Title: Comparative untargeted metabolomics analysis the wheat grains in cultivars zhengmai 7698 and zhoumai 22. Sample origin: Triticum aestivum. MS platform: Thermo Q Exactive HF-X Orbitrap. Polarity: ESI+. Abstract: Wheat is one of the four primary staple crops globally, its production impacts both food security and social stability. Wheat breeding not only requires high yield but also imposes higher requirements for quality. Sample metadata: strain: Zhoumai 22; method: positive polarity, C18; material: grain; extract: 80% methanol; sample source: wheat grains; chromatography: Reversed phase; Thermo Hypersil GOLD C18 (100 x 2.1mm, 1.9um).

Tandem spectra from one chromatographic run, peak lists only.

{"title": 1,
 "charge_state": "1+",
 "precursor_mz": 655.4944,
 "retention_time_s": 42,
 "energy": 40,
 "msms": {"52.0331": 9, "101.8494": 11, "178.8672": 11, "204.8072": 11, "300.9669": 30, "376.7717": 11, "451.3011": 11, "571.8681": 11, "655.4921": 100}}

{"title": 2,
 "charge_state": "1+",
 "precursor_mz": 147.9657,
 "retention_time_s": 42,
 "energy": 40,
 "msms": {"56.7864": 51, "84.9601": 100, "103.9395": 88, "111.5540": 54, "119.5693": 63}}

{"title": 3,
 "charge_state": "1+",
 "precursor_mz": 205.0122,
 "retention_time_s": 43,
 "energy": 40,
 "msms": {"58.0658": 100, "108.0811": 4, "145.9669": 3, "146.0599": 4, "159.0808": 3, "177.9565": 4, "190.9970": 6, "191.9731": 4, "205.0134": 4}}

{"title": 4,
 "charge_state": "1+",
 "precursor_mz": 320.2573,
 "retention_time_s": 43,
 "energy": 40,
 "msms": {"84.9605": 12, "98.9616": 9, "126.0655": 8, "190.8735": 16, "208.8844": 19, "216.8747": 15, "226.8948": 20, "280.8693": 14, "300.9579": 15, "306.9038": 11, "320.2586": 100}}

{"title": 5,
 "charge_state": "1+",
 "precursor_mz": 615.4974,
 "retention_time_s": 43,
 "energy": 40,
 "msms": {"68.0986": 5, "81.0704": 10, "95.0856": 6, "300.9706": 16, "383.6974": 6, "593.9597": 5, "615.4944": 100}}

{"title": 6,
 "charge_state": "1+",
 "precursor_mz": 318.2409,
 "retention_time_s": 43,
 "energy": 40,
 "msms": {"213.9215": 18, "213.9470": 100, "218.8691": 19, "300.9500": 17, "300.9907": 13, "318.2406": 74}}

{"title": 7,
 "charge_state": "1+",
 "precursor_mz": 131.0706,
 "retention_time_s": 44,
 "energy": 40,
 "msms": {"55.9351": 100, "55.9459": 20, "56.9426": 6, "70.9584": 12, "71.9299": 13, "72.9378": 53, "73.9454": 9, "74.9532": 10, "84.9602": 76, "90.9484": 30, "99.9351": 26, "102.9478": 7, "102.9694": 13, "105.9350": 33, "114.1446": 8, "117.9457": 41, "123.9450": 16}}

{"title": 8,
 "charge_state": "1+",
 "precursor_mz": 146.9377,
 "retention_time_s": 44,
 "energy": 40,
 "msms": {"56.3403": 43, "56.5975": 37, "60.4430": 46, "62.5050": 100, "90.9477": 50, "96.4385": 40, "99.7465": 41, "103.9392": 50}}

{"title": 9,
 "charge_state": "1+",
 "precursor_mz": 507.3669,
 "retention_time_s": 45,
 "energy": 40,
 "msms": {"81.8743": 10, "229.9420": 12, "243.0925": 12, "300.9693": 20, "507.3640": 100}}

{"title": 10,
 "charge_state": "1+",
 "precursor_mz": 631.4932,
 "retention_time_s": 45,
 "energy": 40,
 "msms": {"102.0384": 8, "268.0598": 8, "300.9526": 25, "301.0190": 8, "433.1412": 9, "502.4528": 9, "505.4898": 8, "631.4896": 100}}

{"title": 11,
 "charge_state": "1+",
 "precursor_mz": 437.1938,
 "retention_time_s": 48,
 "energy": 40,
 "msms": {"68.0498": 3, "216.0922": 33, "300.9591": 7, "311.8508": 4, "346.3208": 3, "437.1911": 100}}

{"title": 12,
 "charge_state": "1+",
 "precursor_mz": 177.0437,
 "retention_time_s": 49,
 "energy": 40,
 "msms": {"55.9352": 17, "56.9430": 26, "70.9585": 26, "72.9378": 21, "74.9534": 10, "84.9603": 15, "88.9690": 9, "90.9482": 18, "96.9380": 9, "100.9687": 9, "102.9484": 11, "105.9352": 16, "114.9484": 7, "114.9843": 47, "116.9636": 11, "117.0334": 7, "118.9429": 10, "123.9455": 9, "130.9790": 100, "132.9588": 9, "132.9947": 28, "135.9453": 7, "145.0280": 17, "148.9896": 41, "149.0112": 12, "149.0596": 9, "158.9739": 20, "159.9457": 11}}

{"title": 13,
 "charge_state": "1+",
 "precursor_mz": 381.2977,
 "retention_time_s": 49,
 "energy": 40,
 "msms": {"84.9603": 8, "103.0313": 10, "300.9438": 29, "300.9872": 21, "340.9231": 8, "356.3463": 9, "381.3002": 100}}

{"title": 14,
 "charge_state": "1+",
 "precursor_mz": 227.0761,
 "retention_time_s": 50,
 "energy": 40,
 "msms": {"55.9351": 38, "69.0705": 3, "90.9771": 10, "116.9661": 2, "130.9819": 11, "143.0020": 3, "144.9973": 15, "167.0705": 7, "168.9251": 9, "168.9747": 2, "169.9331": 6, "181.9331": 4, "183.9122": 100, "185.0290": 12, "185.9282": 7, "186.9359": 5, "187.0444": 7, "196.9188": 7, "201.9228": 52, "203.9386": 11, "208.8835": 3, "209.9281": 9, "212.9647": 3, "213.9230": 10, "214.9312": 3, "217.7660": 3, "219.9335": 13, "227.0757": 4}}

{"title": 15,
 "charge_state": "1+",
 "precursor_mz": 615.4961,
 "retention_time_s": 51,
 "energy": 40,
 "msms": {"67.0546": 6, "180.0517": 5, "216.8611": 39, "300.9453": 5, "300.9767": 9, "615.4952": 100}}

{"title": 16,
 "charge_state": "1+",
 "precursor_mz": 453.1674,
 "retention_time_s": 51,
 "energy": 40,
 "msms": {"51.0543": 17, "51.9408": 16, "129.1335": 18, "214.0030": 22, "214.0435": 82, "214.0800": 38, "214.1569": 18, "300.9648": 37, "453.1638": 100}}

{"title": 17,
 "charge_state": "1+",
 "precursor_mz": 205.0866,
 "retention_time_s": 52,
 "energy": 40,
 "msms": {"58.0658": 100, "108.0811": 3, "145.9667": 3, "146.0600": 3, "159.0804": 2, "163.9776": 2, "177.9565": 4, "190.9965": 5, "191.9721": 3}}

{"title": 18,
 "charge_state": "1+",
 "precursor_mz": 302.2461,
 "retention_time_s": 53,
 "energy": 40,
 "msms": {"55.0548": 5, "76.0357": 3, "88.0901": 3, "164.1072": 8, "218.9839": 18, "220.1708": 9, "256.1569": 4, "302.2470": 100}}

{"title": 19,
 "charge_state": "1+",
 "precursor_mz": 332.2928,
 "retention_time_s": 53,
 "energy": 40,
 "msms": {"122.0777": 14, "300.9736": 17, "320.9690": 19, "332.2909": 100}}

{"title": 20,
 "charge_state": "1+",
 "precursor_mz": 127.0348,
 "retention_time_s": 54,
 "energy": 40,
 "msms": {"68.9831": 43, "116.9571": 52, "116.9662": 62, "117.0399": 100}}

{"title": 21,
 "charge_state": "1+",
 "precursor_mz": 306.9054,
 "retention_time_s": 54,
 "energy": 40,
 "msms": {"55.0548": 33, "67.0548": 54, "69.0705": 45, "79.0552": 25, "81.0703": 69, "90.9767": 32, "95.0856": 58, "98.0602": 79, "112.0766": 22, "177.0546": 22, "188.8788": 29, "204.7921": 27, "206.8892": 60, "208.8844": 31, "216.8742": 54, "254.8893": 27, "256.8678": 33, "274.8792": 74, "300.9467": 79, "300.9884": 52, "306.9055": 100}}

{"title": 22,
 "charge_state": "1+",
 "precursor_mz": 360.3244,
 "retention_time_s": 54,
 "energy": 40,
 "msms": {"64.0768": 16, "77.9511": 14, "146.8934": 16, "154.8794": 13, "217.7553": 100, "265.7135": 15, "279.9232": 13, "300.9588": 38, "360.3218": 77}}

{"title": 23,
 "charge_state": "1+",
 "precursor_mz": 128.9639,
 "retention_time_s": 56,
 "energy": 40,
 "msms": {"59.6201": 87, "68.9434": 100, "70.7958": 87, "72.9846": 87, "84.0484": 87, "107.4399": 81, "108.4700": 84}}

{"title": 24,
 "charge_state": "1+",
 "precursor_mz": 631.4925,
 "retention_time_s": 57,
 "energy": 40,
 "msms": {"70.9385": 11, "125.9742": 12, "195.0927": 13, "300.9770": 19, "530.9977": 14, "631.4896": 100}}

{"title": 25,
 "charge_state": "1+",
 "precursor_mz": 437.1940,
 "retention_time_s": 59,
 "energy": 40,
 "msms": {"59.0857": 4, "73.9966": 5, "96.9752": 6, "188.7803": 4, "214.1214": 5, "214.1589": 15, "214.2005": 21, "214.2401": 5, "248.9897": 5, "251.2257": 5, "260.9728": 5, "300.9686": 11, "331.9051": 4, "437.1914": 100}}

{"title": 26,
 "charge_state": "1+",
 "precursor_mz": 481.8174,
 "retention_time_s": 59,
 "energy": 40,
 "msms": {"106.9525": 22, "300.9776": 100, "303.8043": 29, "481.8176": 91}}

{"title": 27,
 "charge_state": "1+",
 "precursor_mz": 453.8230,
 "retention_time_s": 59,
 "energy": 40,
 "msms": {"51.9408": 21, "54.0163": 19, "63.9031": 25, "142.9213": 20, "213.9953": 24, "214.0372": 100, "214.0767": 50, "214.1159": 27, "227.2520": 23, "292.8157": 30, "300.9647": 50, "319.8023": 30, "320.8065": 26, "343.8200": 21, "389.3133": 26, "425.8272": 33}}

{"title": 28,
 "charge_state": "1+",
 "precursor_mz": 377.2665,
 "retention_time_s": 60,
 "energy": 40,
 "msms": {"53.0038": 6, "54.0250": 7, "54.9278": 7, "66.0058": 7, "84.9600": 7, "208.8846": 10, "300.9446": 17, "300.9837": 14, "377.2678": 100}}

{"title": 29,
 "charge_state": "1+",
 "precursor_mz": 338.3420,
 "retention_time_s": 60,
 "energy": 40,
 "msms": {"52.0411": 11, "52.0761": 13, "55.0549": 39, "57.0705": 20, "67.0549": 16, "69.0704": 44, "81.0703": 34, "83.0859": 31, "84.9603": 18, "95.0855": 28, "97.1013": 25, "109.1019": 16, "121.1008": 15, "123.1174": 13, "149.1322": 13, "172.7982": 12, "218.8690": 15, "219.8683": 33, "226.8928": 17, "255.7942": 13, "321.3145": 19, "332.6535": 13, "338.3404": 100}}

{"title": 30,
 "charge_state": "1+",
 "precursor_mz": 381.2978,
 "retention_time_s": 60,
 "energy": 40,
 "msms": {"128.0712": 11, "182.0459": 11, "300.9595": 40, "381.3004": 100}}

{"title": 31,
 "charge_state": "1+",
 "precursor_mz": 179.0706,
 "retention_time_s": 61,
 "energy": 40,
 "msms": {"55.0196": 3, "56.9440": 4, "72.9389": 4, "74.9543": 9, "84.9596": 8, "90.9481": 16, "91.0547": 4, "102.9481": 3, "102.9691": 13, "103.9403": 6, "104.9636": 6, "104.9847": 10, "105.0703": 3, "118.9427": 20, "119.0490": 6, "119.0858": 3, "132.9586": 4, "132.9792": 100, "133.0646": 6, "136.9530": 17, "137.0595": 4, "147.0437": 10, "147.0799": 3, "147.9653": 4, "150.9898": 29, "152.1069": 9, "161.0594": 9, "164.0397": 3}}

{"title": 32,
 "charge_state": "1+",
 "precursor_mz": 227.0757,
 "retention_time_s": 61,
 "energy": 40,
 "msms": {"55.9352": 34, "90.9771": 5, "116.9663": 3, "130.9821": 9, "143.0022": 2, "144.9975": 10, "165.9019": 3, "167.0711": 3, "168.9254": 8, "169.9332": 5, "181.9336": 4, "183.9123": 100, "184.9699": 3, "185.0283": 11, "185.9286": 6, "186.9362": 5, "187.0452": 6, "196.9195": 7, "201.9230": 51, "203.9388": 9, "209.9278": 10, "211.9076": 2, "212.9653": 3, "213.9227": 11, "214.9305": 3, "217.2056": 10, "219.9338": 15, "227.0758": 4}}

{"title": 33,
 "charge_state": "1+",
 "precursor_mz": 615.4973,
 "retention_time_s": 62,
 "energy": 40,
 "msms": {"63.0049": 4, "106.0222": 5, "218.0802": 4, "300.9538": 10, "459.2296": 5, "615.4925": 100}}

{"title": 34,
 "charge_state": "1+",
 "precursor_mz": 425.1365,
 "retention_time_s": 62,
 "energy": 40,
 "msms": {"71.9258": 16, "150.1817": 16, "190.8731": 23, "208.8830": 47, "217.0906": 98, "217.1171": 44, "293.0243": 17, "300.9629": 35, "336.0511": 16, "411.8111": 24, "425.1388": 100}}

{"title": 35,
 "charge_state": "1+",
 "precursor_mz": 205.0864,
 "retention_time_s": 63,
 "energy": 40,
 "msms": {"58.0658": 100, "108.0811": 3, "145.9670": 3, "146.0599": 4, "159.0800": 3, "163.9766": 2, "177.9567": 5, "190.9966": 4, "191.9725": 4}}

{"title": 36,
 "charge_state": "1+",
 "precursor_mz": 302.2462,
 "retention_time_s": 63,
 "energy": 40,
 "msms": {"55.9352": 4, "102.9483": 3, "164.1079": 10, "185.1065": 3, "215.7832": 13, "215.8096": 21, "220.1698": 9, "302.2469": 100}}

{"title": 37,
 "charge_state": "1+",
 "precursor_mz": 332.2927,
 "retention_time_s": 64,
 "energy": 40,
 "msms": {"218.8689": 14, "300.9347": 19, "300.9740": 52, "332.2923": 100}}

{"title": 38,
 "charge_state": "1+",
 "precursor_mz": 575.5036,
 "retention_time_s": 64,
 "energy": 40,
 "msms": {"55.0549": 8, "57.0706": 21, "67.0549": 28, "81.0705": 26, "95.0858": 25, "101.0341": 7, "182.8189": 7, "300.9508": 17, "300.9847": 9, "575.5013": 100}}

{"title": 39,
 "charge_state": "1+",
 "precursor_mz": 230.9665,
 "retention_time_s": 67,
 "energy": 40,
 "msms": {"68.9828": 18, "84.9603": 100, "86.9933": 22, "101.0089": 44, "105.0036": 22, "119.0190": 38, "129.0035": 82, "131.0191": 22, "139.0244": 15, "143.0193": 35, "145.0346": 24, "147.0139": 90, "155.0194": 30, "157.0348": 51, "159.0139": 19, "161.0295": 37, "167.0190": 17, "171.0144": 19, "173.0299": 31, "174.9382": 17, "185.0298": 89, "189.0246": 32, "190.9890": 24, "201.0251": 20, "203.0405": 77, "212.9363": 25, "213.0250": 30, "216.9508": 56}}

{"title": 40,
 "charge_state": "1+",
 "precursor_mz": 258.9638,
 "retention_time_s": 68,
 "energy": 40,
 "msms": {"59.0330": 3, "68.9840": 3, "84.9604": 3, "86.9943": 4, "91.0578": 4, "98.9793": 3, "116.9887": 4, "134.9991": 4, "144.9836": 4, "154.9675": 4, "162.9938": 8, "172.9784": 10, "190.9891": 25, "191.9900": 3, "196.9275": 4, "200.9733": 18, "212.9577": 7, "214.9380": 5, "218.9838": 100, "219.9851": 13, "230.9687": 8, "232.9993": 3, "240.9170": 7, "240.9527": 12, "241.0025": 3, "244.9597": 3, "245.2299": 8, "258.9624": 29}}

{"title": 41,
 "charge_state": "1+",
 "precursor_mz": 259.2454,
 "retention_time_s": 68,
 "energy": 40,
 "msms": {"59.0327": 4, "77.0424": 3, "84.9603": 3, "86.9932": 4, "91.0579": 4, "93.0371": 3, "116.9885": 5, "134.9988": 7, "144.9831": 4, "162.9938": 11, "172.9783": 9, "190.9888": 33, "191.9900": 7, "196.9276": 4, "200.9732": 20, "201.9746": 4, "212.9578": 6, "214.9382": 5, "218.9837": 100, "219.9848": 24, "230.9689": 9, "231.9699": 3, "232.9995": 3, "240.9170": 7, "240.9528": 11, "241.9536": 3, "245.2297": 8, "248.9795": 4}}

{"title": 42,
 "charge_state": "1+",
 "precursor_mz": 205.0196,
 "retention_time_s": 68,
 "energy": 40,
 "msms": {"58.0659": 100, "68.9828": 7, "84.9602": 3, "86.9932": 7, "101.0087": 4, "105.0039": 4, "108.0810": 4, "116.9885": 4, "117.0398": 3, "119.0190": 3, "129.0033": 4, "144.9831": 6, "145.0347": 14, "146.0600": 4, "147.0135": 5, "158.9228": 9, "162.9937": 14, "172.9783": 10, "176.9336": 29, "177.0247": 4, "177.9350": 3, "177.9560": 3, "186.9181": 9, "187.0094": 4, "190.9888": 66, "191.9902": 4, "194.9442": 12, "205.0225": 17}}

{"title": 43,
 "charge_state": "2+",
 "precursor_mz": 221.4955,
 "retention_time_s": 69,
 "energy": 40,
 "msms": {"58.0659": 26, "72.0812": 3, "100.9757": 12, "118.9861": 16, "128.9703": 7, "136.9965": 12, "146.9224": 5, "146.9808": 14, "156.9651": 18, "164.9335": 5, "164.9914": 26, "165.9414": 5, "174.9759": 42, "175.9763": 7, "182.9440": 3, "184.9601": 8, "190.9890": 3, "192.9867": 96, "193.9875": 15, "202.9709": 100, "203.9201": 4, "203.9727": 15, "206.9262": 5, "216.0821": 9, "218.9837": 7, "234.9974": 8, "239.9411": 4, "243.9972": 6}}

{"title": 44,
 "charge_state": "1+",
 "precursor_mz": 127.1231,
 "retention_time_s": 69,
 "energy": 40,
 "msms": {"68.9828": 35, "69.9833": 3, "86.9931": 32, "87.9939": 2, "99.0294": 30, "100.0304": 4, "105.0036": 14, "117.0398": 100, "118.0411": 10}}

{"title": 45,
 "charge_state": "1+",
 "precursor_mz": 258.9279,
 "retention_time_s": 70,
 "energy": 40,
 "msms": {"59.0325": 5, "68.9829": 4, "73.0474": 3, "75.0268": 5, "77.0424": 4, "84.9603": 4, "86.9932": 5, "91.0578": 5, "93.0372": 3, "116.9887": 4, "134.9990": 5, "144.9834": 5, "154.9678": 4, "162.9937": 6, "172.9785": 8, "190.9889": 24, "196.9279": 5, "200.9733": 19, "212.9578": 7, "214.9380": 7, "218.9837": 100, "230.9684": 7, "232.9997": 3, "240.9172": 8, "240.9530": 10, "244.9603": 3, "245.2297": 11, "258.9276": 11}}

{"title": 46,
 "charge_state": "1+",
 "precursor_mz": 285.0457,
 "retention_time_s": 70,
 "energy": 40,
 "msms": {"57.0706": 4, "58.9335": 9, "84.9602": 7, "93.0369": 4, "181.0497": 100, "182.0538": 6, "183.8879": 4, "188.9562": 4, "190.9889": 12, "200.8896": 5, "215.9998": 17, "216.0259": 5, "228.8965": 4, "228.9368": 5, "241.0559": 5, "242.0575": 14, "242.9610": 13, "246.9464": 4, "249.0248": 4, "256.8789": 13, "256.9312": 5, "267.0343": 14, "267.8713": 5, "270.0526": 6, "270.8956": 4, "270.9532": 20, "274.9412": 12, "285.0449": 29}}

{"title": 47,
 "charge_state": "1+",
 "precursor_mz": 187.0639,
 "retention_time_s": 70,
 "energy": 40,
 "msms": {"68.9828": 15, "80.9455": 5, "86.9932": 21, "88.0219": 4, "99.0295": 13, "101.0268": 3, "105.0036": 21, "116.9661": 3, "117.0399": 37, "119.0371": 7, "123.0144": 3, "124.9753": 6, "127.0241": 10, "127.0386": 3, "130.9819": 7, "135.0501": 11, "144.9978": 16, "145.0345": 100, "146.0365": 3, "147.0319": 16, "147.0502": 5, "159.0326": 4, "159.0495": 5, "163.0450": 18, "165.0430": 4, "169.0352": 3, "172.9923": 10, "173.0286": 4}}

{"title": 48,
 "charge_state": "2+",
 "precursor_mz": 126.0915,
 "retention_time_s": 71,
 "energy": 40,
 "msms": {"68.9828": 26, "84.0814": 3, "86.9932": 24, "98.0603": 3, "99.0294": 20, "105.0036": 28, "117.0398": 100, "123.0138": 2, "126.0911": 6, "130.9819": 2, "131.0557": 2, "135.0503": 46, "140.0556": 2, "145.0347": 15, "163.0457": 3, "220.5927": 4}}

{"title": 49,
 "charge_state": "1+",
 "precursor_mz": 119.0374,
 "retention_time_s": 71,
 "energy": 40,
 "msms": {"56.9431": 12, "68.9828": 100, "74.9534": 10, "86.9932": 90, "90.9479": 11, "98.9047": 8, "98.9464": 7, "101.0092": 11, "105.0035": 37}}

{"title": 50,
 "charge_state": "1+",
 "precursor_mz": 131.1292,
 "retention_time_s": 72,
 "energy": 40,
 "msms": {"50.9312": 12, "55.9351": 50, "58.0237": 10, "64.9306": 11, "72.9378": 20, "84.0812": 12, "84.9601": 100, "85.0847": 56, "90.9482": 16, "100.0756": 11, "107.0012": 26}}

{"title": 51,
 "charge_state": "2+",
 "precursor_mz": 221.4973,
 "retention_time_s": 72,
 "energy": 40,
 "msms": {"58.0658": 100, "59.0692": 3, "72.0450": 3, "74.0605": 5, "84.0810": 5, "104.1074": 10, "111.0803": 6, "121.0648": 4, "130.0861": 3, "136.9961": 3, "137.0956": 3, "146.0600": 3, "148.0753": 6, "156.9655": 3, "160.0757": 7, "164.9332": 2, "164.9914": 6, "174.9764": 5, "175.0756": 2, "175.1483": 4, "192.9866": 17, "193.9872": 3, "202.9703": 14, "203.9211": 2, "203.9716": 3, "204.0862": 3, "217.1522": 13, "300.9646": 3}}
